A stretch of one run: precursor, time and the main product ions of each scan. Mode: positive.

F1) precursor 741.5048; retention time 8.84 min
<pre>
95.084/18
109.088/17
112.046/15
120.964/40
125.057/19
150.048/17
167.054/17
233.226/15
239.057/14
240.920/13
265.258/16
279.267/17
285.007/16
311.258/21
371.175/17
409.224/17
420.955/14
441.341/15
603.535/100
648.966/16
675.242/17
737.533/17
</pre>

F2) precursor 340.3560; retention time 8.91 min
<pre>
102.091/16
114.085/9
135.108/7
150.088/6
175.086/9
228.230/8
256.265/11
275.106/6
297.306/5
320.186/6
338.346/12
340.353/100
</pre>

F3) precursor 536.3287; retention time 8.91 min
<pre>
147.117/24
163.148/13
206.987/11
223.064/18
224.059/15
253.040/95
271.052/14
273.805/13
281.050/13
281.299/24
282.274/41
309.105/91
310.108/24
327.108/13
363.788/43
365.170/100
366.185/38
383.175/15
408.787/24
410.799/17
499.281/16
533.431/11
</pre>

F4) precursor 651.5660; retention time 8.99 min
<pre>
95.083/14
99.079/12
115.084/100
116.069/12
133.096/26
141.066/10
149.079/10
159.063/9
223.148/11
265.242/18
299.322/14
351.303/17
352.281/35
353.273/11
369.301/28
371.322/19
388.320/12
397.337/19
415.036/9
423.249/10
423.324/11
651.561/40
</pre>

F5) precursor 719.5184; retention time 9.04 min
<pre>
97.057/17
162.141/17
219.195/24
225.035/16
247.236/18
327.080/20
453.221/86
454.233/29
467.235/46
468.230/27
564.529/25
575.500/19
576.526/22
577.520/33
579.361/45
593.375/100
594.380/23
594.415/17
705.492/27
706.510/17
716.531/17
719.508/99
</pre>

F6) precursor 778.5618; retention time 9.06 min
<pre>
149.046/16
167.050/22
184.082/23
223.063/28
281.045/38
297.081/29
299.060/23
327.075/24
341.015/22
355.066/100
356.068/24
357.062/22
371.096/19
394.154/15
429.084/43
430.083/22
467.234/23
478.244/15
579.364/32
593.385/36
719.510/59
720.526/22
</pre>

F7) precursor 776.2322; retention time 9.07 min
<pre>
223.063/25
225.044/12
266.999/11
281.050/25
282.052/8
285.009/18
297.080/15
299.060/38
300.064/9
341.017/19
342.019/8
355.070/100
356.069/38
357.067/16
359.026/23
371.100/21
372.098/8
415.039/7
429.086/19
430.092/7
445.119/9
719.519/8
</pre>

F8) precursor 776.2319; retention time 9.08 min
<pre>
149.044/9
223.063/29
225.043/12
266.998/11
281.051/28
285.009/15
299.060/35
300.061/12
341.017/30
342.018/9
343.016/6
355.070/100
356.070/32
357.066/13
359.027/29
360.030/5
371.100/23
372.100/5
429.087/23
430.090/9
431.086/6
445.121/9
</pre>

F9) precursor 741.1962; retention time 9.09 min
<pre>
147.063/25
149.043/44
167.054/18
207.032/14
221.083/19
225.043/25
239.093/36
281.051/58
282.052/17
285.012/13
299.062/100
300.062/26
326.968/14
341.018/35
342.016/15
343.013/13
344.974/18
355.069/22
359.028/52
360.028/14
415.036/25
429.089/14
</pre>

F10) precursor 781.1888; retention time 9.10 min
<pre>
149.049/4
223.063/12
225.051/4
226.049/3
281.051/5
285.009/10
287.008/4
299.063/9
300.062/5
342.025/5
355.068/19
356.075/14
357.067/13
358.067/6
359.034/5
359.072/6
361.028/4
429.087/3
432.082/4
719.511/8
720.505/5
781.194/100
</pre>

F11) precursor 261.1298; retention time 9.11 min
<pre>
115.968/97
137.086/100
184.104/64
231.116/32
233.900/41
</pre>

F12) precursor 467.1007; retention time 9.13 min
<pre>
197.002/4
257.256/7
273.254/5
283.050/5
286.998/5
327.983/6
335.144/5
343.013/2
385.289/4
409.157/4
422.832/2
446.433/4
463.981/4
467.100/100
</pre>

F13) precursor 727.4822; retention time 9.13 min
<pre>
121.097/26
149.140/8
183.063/9
187.074/8
189.071/11
197.057/9
203.183/12
231.102/12
233.946/10
273.252/9
290.240/11
294.270/8
367.341/9
433.253/10
457.236/8
458.426/9
467.571/9
487.889/8
563.969/8
589.517/54
590.525/11
727.479/100
</pre>

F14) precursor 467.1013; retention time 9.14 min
<pre>
149.061/3
208.028/3
213.049/2
217.104/2
223.059/1
225.043/1
226.048/3
271.131/1
284.047/2
314.937/2
342.015/1
349.149/2
361.016/2
362.028/2
363.196/2
423.375/2
431.282/2
467.099/100
</pre>

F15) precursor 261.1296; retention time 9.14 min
<pre>
157.108/8
215.883/7
219.070/11
261.128/100
</pre>

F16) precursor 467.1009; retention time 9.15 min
<pre>
101.916/6
108.010/5
203.115/6
207.032/4
256.939/5
283.048/7
301.251/5
329.168/4
344.022/4
347.110/7
361.779/6
450.327/6
467.097/100
</pre>

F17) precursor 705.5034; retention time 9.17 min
<pre>
95.083/23
108.994/17
109.103/18
149.135/16
223.059/22
233.222/16
239.229/14
251.041/26
327.076/78
352.802/14
377.188/14
453.214/81
454.217/22
455.243/15
549.482/15
563.498/58
564.511/38
579.357/100
580.366/30
676.588/16
703.553/21
705.500/94
</pre>

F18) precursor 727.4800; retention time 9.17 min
<pre>
97.063/7
120.967/7
123.109/7
143.083/9
149.127/14
151.101/7
151.145/9
163.894/9
221.069/9
245.227/7
310.034/7
339.285/9
399.267/8
456.200/7
509.793/7
561.045/7
564.450/7
589.515/30
590.533/9
626.550/8
725.536/8
727.487/100
</pre>

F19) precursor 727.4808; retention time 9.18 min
<pre>
145.081/9
145.996/10
194.996/12
213.079/15
233.139/11
235.093/8
237.015/11
268.807/13
294.278/12
303.158/8
314.122/11
325.268/9
355.130/8
391.256/11
423.136/8
461.261/16
563.504/12
589.518/62
590.468/13
590.501/18
597.240/8
727.484/100
</pre>

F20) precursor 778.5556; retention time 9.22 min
<pre>
209.923/11
271.249/13
281.053/10
355.074/25
356.066/13
357.069/16
359.029/13
372.096/9
415.035/10
429.092/18
453.216/21
454.230/18
467.233/9
579.366/21
580.357/23
593.366/31
594.375/11
719.461/9
719.518/100
720.528/54
721.528/11
741.498/16
</pre>

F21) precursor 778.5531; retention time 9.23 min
<pre>
173.151/11
239.144/10
267.001/13
281.051/17
285.009/12
297.084/16
299.060/17
300.068/12
327.069/16
355.073/33
356.073/12
361.029/12
371.104/10
408.285/10
453.225/33
465.223/12
579.350/34
580.378/11
593.378/48
594.374/19
719.517/100
720.516/56
</pre>

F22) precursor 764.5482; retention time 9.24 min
<pre>
157.120/12
199.009/17
207.215/15
269.913/13
327.073/20
453.218/15
454.226/37
462.197/11
467.227/13
579.357/79
580.368/56
582.368/18
591.522/16
592.551/12
705.499/100
705.594/11
706.500/56
707.498/42
719.517/34
725.586/13
727.492/17
727.525/11
</pre>

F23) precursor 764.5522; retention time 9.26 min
<pre>
157.118/9
190.874/8
196.098/9
203.082/10
263.128/9
265.174/10
327.076/13
327.113/9
383.157/8
453.225/9
454.218/11
465.212/8
467.215/11
579.357/55
580.364/21
589.513/12
705.504/100
706.500/28
707.497/17
719.519/49
720.519/10
727.509/10
</pre>

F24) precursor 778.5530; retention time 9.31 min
<pre>
137.136/13
167.975/18
251.043/17
282.046/12
297.084/13
327.078/29
341.123/11
355.057/15
415.050/14
422.715/13
429.081/13
453.210/25
467.220/15
579.354/38
580.355/19
593.369/26
593.412/17
594.360/22
718.514/13
719.516/100
720.515/71
741.484/12
</pre>

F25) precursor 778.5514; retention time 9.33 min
<pre>
126.088/16
321.685/11
325.197/11
327.078/13
331.155/10
340.964/11
341.009/17
343.019/11
343.990/10
355.064/20
453.234/21
467.241/11
579.347/19
580.366/12
593.369/47
594.347/12
594.381/19
718.496/11
719.513/100
720.512/71
721.520/15
775.563/11
</pre>

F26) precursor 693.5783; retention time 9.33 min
<pre>
98.983/14
111.109/12
115.081/48
125.128/14
142.070/27
173.090/17
190.898/12
198.059/14
203.131/17
208.031/12
311.252/12
359.061/21
359.308/18
365.307/14
377.316/72
378.295/31
379.327/13
395.322/44
396.327/24
691.073/14
691.139/100
693.578/22
</pre>

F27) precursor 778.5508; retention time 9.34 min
<pre>
190.899/14
209.095/11
215.122/12
225.041/13
284.822/15
285.810/11
309.004/11
327.082/32
328.087/12
340.956/13
341.007/14
355.081/11
357.065/12
454.225/13
467.244/18
524.345/15
531.117/11
579.351/47
593.372/45
719.521/100
720.513/45
741.499/19
</pre>

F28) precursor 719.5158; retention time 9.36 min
<pre>
161.131/13
237.079/23
251.061/12
307.301/10
313.214/10
327.078/73
328.072/12
356.071/16
357.069/11
403.215/10
453.215/37
454.224/8
467.224/46
468.256/26
575.491/9
579.365/25
579.530/14
580.346/14
593.374/62
594.370/39
595.381/15
719.511/100
</pre>

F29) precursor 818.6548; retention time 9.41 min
<pre>
135.122/12
189.165/9
216.139/13
259.918/9
297.712/11
311.129/9
316.112/11
356.138/10
356.226/10
438.280/10
446.254/18
453.233/18
475.382/9
541.383/12
548.415/9
553.990/9
594.400/13
651.619/14
706.536/23
815.452/14
816.551/10
818.650/100
</pre>

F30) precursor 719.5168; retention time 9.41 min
<pre>
117.090/8
327.076/70
328.082/17
357.052/8
387.009/9
393.378/8
449.172/8
451.022/8
453.220/56
454.216/17
467.231/20
571.031/8
577.510/12
579.359/45
579.534/11
580.381/11
593.375/79
594.371/15
595.389/11
716.512/11
717.427/9
719.518/100
</pre>

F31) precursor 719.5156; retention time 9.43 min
<pre>
133.106/12
145.099/11
154.921/12
233.027/12
267.001/11
319.113/11
327.078/49
328.084/21
453.119/12
453.216/85
454.230/26
467.230/35
468.244/17
495.269/14
528.227/11
579.345/31
580.376/33
581.385/12
593.375/84
594.372/16
595.384/22
719.521/100
</pre>

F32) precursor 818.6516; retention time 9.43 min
<pre>
114.087/11
141.081/8
167.067/9
175.131/14
184.883/12
196.069/10
306.149/14
359.027/14
423.129/9
438.290/13
449.104/9
481.151/9
503.123/9
513.990/10
518.869/8
594.319/9
594.369/10
649.003/12
653.287/9
673.533/9
773.040/9
818.645/100
</pre>

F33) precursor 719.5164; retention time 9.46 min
<pre>
117.088/17
127.070/11
173.081/13
231.886/9
268.259/10
308.319/9
327.070/53
328.072/16
453.219/51
454.222/13
467.237/18
493.026/9
575.561/12
579.363/59
592.887/10
593.377/47
594.374/35
595.377/14
602.495/10
717.500/9
717.536/13
719.514/100
</pre>

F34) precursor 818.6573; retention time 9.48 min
<pre>
149.044/19
167.052/25
208.032/16
221.083/30
225.039/21
239.095/43
240.092/14
266.995/25
281.054/14
299.063/100
326.963/22
342.032/14
355.070/64
356.069/33
357.067/41
400.989/18
401.983/15
412.913/14
415.036/16
430.090/18
460.941/17
622.100/15
</pre>

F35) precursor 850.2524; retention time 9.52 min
<pre>
223.061/21
224.060/5
266.996/11
281.051/16
285.010/16
297.085/8
299.061/28
341.018/25
342.015/9
355.069/100
356.070/36
357.071/15
359.030/29
361.028/6
371.102/31
372.101/12
373.097/7
415.036/6
429.091/16
430.089/13
431.088/6
445.120/6
</pre>

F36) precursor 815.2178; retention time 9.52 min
<pre>
147.065/18
149.044/10
167.053/20
207.031/10
221.084/26
225.041/16
239.095/35
266.999/14
281.052/42
282.050/13
285.010/25
299.062/46
341.014/17
355.069/100
356.071/33
359.026/14
360.029/12
400.989/15
415.037/29
416.046/9
417.034/10
429.096/11
</pre>

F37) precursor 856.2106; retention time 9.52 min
<pre>
149.043/5
223.064/9
225.038/8
282.053/5
283.044/8
285.014/9
299.064/9
300.054/5
341.014/9
342.019/5
343.010/7
355.067/18
356.068/15
357.067/15
358.067/15
359.024/6
359.067/7
360.030/8
372.077/5
430.074/5
432.086/5
856.201/100
</pre>

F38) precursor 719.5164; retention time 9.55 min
<pre>
190.888/9
209.121/9
266.083/12
311.257/8
327.078/49
328.073/10
381.235/9
382.300/8
453.225/39
454.222/16
467.238/13
469.912/10
551.338/9
575.510/9
579.292/8
579.363/38
580.321/11
593.374/75
594.384/20
607.380/9
713.584/12
719.513/100
</pre>

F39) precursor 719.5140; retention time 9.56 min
<pre>
123.114/10
160.121/13
167.969/9
243.106/13
251.049/10
279.262/10
280.263/10
327.071/15
328.078/17
453.219/35
454.218/18
467.234/21
563.495/9
576.532/10
579.353/29
580.349/22
593.371/66
594.371/29
595.382/17
716.505/14
717.622/11
719.519/100
</pre>

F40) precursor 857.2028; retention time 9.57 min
<pre>
149.046/11
173.077/8
186.073/8
267.009/7
287.004/7
305.056/7
340.959/8
361.027/6
374.101/11
375.095/8
423.148/10
430.078/7
609.013/10
687.616/7
705.548/8
727.832/7
815.188/7
820.465/7
853.779/7
855.093/7
855.206/100
857.210/55
</pre>

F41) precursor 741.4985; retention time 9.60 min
<pre>
121.102/7
147.053/4
149.049/4
168.052/7
185.076/4
210.988/4
234.107/4
236.174/5
282.043/4
339.310/4
341.026/4
358.943/7
369.793/4
384.931/4
404.160/3
501.014/3
510.851/6
527.706/3
603.475/5
737.509/4
739.483/6
741.496/100
</pre>

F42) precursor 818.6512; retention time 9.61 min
<pre>
149.043/20
167.059/9
184.869/9
239.097/10
282.059/19
355.077/11
356.069/13
356.351/12
358.077/9
360.030/9
372.058/13
372.249/17
400.064/9
416.038/10
432.945/11
492.063/12
550.411/15
583.400/10
660.528/9
816.073/12
816.398/12
818.646/100
</pre>

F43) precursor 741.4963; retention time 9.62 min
<pre>
148.088/4
151.146/4
193.152/3
204.099/4
223.136/3
229.086/5
279.265/5
281.050/3
282.063/4
309.205/4
343.236/5
402.231/3
571.425/4
581.282/5
648.423/4
655.388/4
720.542/7
738.492/4
739.343/4
739.486/3
739.551/4
741.496/100
</pre>

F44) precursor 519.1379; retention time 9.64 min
<pre>
147.066/16
148.065/6
149.043/21
150.043/6
167.055/18
168.053/7
223.063/10
225.043/13
239.093/8
281.050/68
282.046/18
283.045/9
284.035/6
299.060/100
300.061/19
301.056/15
326.963/23
327.975/9
341.015/14
344.970/24
345.973/11
415.034/9
</pre>

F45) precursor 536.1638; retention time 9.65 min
<pre>
147.064/22
149.044/41
167.054/27
221.083/14
223.064/6
225.040/10
239.094/16
281.050/89
282.050/28
283.044/9
299.060/100
300.062/32
301.059/13
326.967/21
328.962/6
341.015/12
344.977/16
345.979/6
346.974/8
359.027/10
415.035/17
416.040/8
</pre>

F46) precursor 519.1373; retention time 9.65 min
<pre>
147.065/45
149.044/90
150.044/8
167.053/24
207.030/17
221.079/11
222.089/13
225.039/20
265.017/13
281.050/84
282.052/20
283.046/20
284.032/10
299.061/100
300.063/23
301.058/17
326.961/31
327.966/9
341.021/9
344.978/30
359.028/11
415.031/8
</pre>

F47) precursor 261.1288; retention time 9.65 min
<pre>
117.957/11
122.095/13
149.068/10
171.092/11
184.063/9
184.091/15
186.050/16
186.078/5
244.031/13
261.132/100
</pre>

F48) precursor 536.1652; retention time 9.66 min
<pre>
147.064/18
149.043/34
167.054/28
221.083/9
223.063/7
225.040/8
226.043/6
239.093/14
281.049/82
282.049/28
283.042/13
299.060/100
300.062/21
301.056/15
326.962/20
328.961/6
341.018/9
344.974/22
359.031/10
415.036/23
416.033/11
417.034/6
</pre>

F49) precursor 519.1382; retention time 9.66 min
<pre>
147.065/21
149.044/33
149.063/11
150.041/8
167.054/29
168.050/7
207.036/13
221.082/11
223.064/8
226.043/8
265.022/12
281.051/57
282.049/13
299.062/100
300.060/26
301.058/14
326.963/22
341.017/25
344.976/41
345.975/13
415.034/24
416.031/8
</pre>

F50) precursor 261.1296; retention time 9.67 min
<pre>
98.961/9
117.071/18
131.973/6
167.067/8
177.116/9
233.097/8
233.896/9
242.129/11
261.129/100
</pre>

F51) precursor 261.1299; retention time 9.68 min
<pre>
147.099/15
151.858/5
176.083/9
190.100/4
230.892/8
244.170/9
261.129/100
</pre>

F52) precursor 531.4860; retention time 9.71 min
<pre>
174.006/12
187.025/9
190.892/14
203.910/7
234.888/12
245.152/9
258.917/15
265.974/7
271.796/10
316.796/7
318.782/6
361.798/5
424.929/6
445.447/8
528.561/9
531.491/100
</pre>

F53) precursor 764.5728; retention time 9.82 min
<pre>
191.082/44
225.037/46
225.068/37
227.041/33
282.051/41
286.014/49
299.064/31
301.053/38
355.077/37
355.286/31
357.066/45
358.060/40
359.025/36
373.102/33
429.089/36
453.226/44
579.368/41
591.507/31
627.402/33
719.512/100
720.496/33
727.476/34
</pre>

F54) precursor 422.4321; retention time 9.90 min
<pre>
117.067/9
125.057/10
162.999/13
170.992/5
220.988/13
234.075/7
247.864/9
253.145/18
290.011/9
337.109/12
337.954/7
340.354/100
340.796/11
341.264/4
341.358/7
353.183/9
360.991/10
407.028/7
420.231/10
422.430/69
</pre>

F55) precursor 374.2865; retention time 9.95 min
<pre>
110.012/3
117.958/9
191.029/4
205.129/5
268.995/4
316.236/6
374.287/100
</pre>

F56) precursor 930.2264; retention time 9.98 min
<pre>
221.085/5
223.061/11
281.052/8
282.050/6
285.014/8
299.060/8
300.061/6
341.020/6
342.017/6
355.070/35
356.070/24
357.066/16
358.068/8
359.027/7
361.031/6
371.100/12
372.102/11
373.096/9
429.091/7
430.089/6
431.084/10
930.229/100
</pre>

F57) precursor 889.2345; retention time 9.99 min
<pre>
147.067/25
149.045/24
207.027/19
221.085/32
225.043/23
226.044/24
239.095/44
266.995/15
281.050/35
285.007/27
299.062/65
300.059/15
341.017/32
342.018/39
355.069/100
356.071/24
357.064/25
359.032/58
400.986/19
415.041/17
429.085/48
475.004/17
</pre>

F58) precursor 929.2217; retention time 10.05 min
<pre>
150.045/14
217.097/8
240.098/10
282.050/15
284.054/9
285.007/13
297.078/16
355.060/25
356.067/27
357.063/16
359.023/22
361.018/12
371.095/27
373.098/16
429.097/17
430.091/22
431.097/16
432.039/10
558.803/11
602.519/9
866.430/9
929.224/100
</pre>

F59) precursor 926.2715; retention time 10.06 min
<pre>
167.054/13
194.996/12
223.065/25
225.038/12
281.055/23
282.050/14
355.066/100
356.070/26
357.074/23
359.027/25
360.058/16
361.031/15
363.019/12
371.099/35
372.102/14
373.094/13
430.092/28
445.118/16
447.117/11
586.839/11
629.460/13
668.064/12
</pre>

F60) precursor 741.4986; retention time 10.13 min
<pre>
125.058/18
181.059/14
200.104/11
239.095/21
242.145/13
269.229/19
307.158/18
343.123/13
359.017/22
417.281/13
436.971/13
467.982/11
491.255/11
551.505/12
559.520/15
575.491/14
600.511/13
658.498/18
693.515/11
729.557/17
737.720/13
741.497/100
</pre>

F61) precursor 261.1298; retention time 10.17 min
<pre>
118.962/13
123.957/17
136.084/15
201.101/4
210.879/15
219.075/14
228.904/10
230.866/11
232.857/17
240.879/14
245.168/13
261.131/100
</pre>

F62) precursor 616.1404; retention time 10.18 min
<pre>
149.044/24
167.057/25
223.081/50
239.090/23
241.084/29
268.996/40
269.998/27
283.044/24
285.009/25
286.007/33
287.003/44
301.055/28
355.067/27
356.071/42
357.067/100
358.068/53
359.061/44
401.980/24
402.977/27
403.983/43
418.031/25
616.140/71
</pre>

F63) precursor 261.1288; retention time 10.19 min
<pre>
152.121/10
162.977/8
193.867/13
194.858/7
200.862/8
211.885/11
218.882/8
228.897/9
261.130/100
</pre>

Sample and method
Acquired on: maXis
Run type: blank
Method: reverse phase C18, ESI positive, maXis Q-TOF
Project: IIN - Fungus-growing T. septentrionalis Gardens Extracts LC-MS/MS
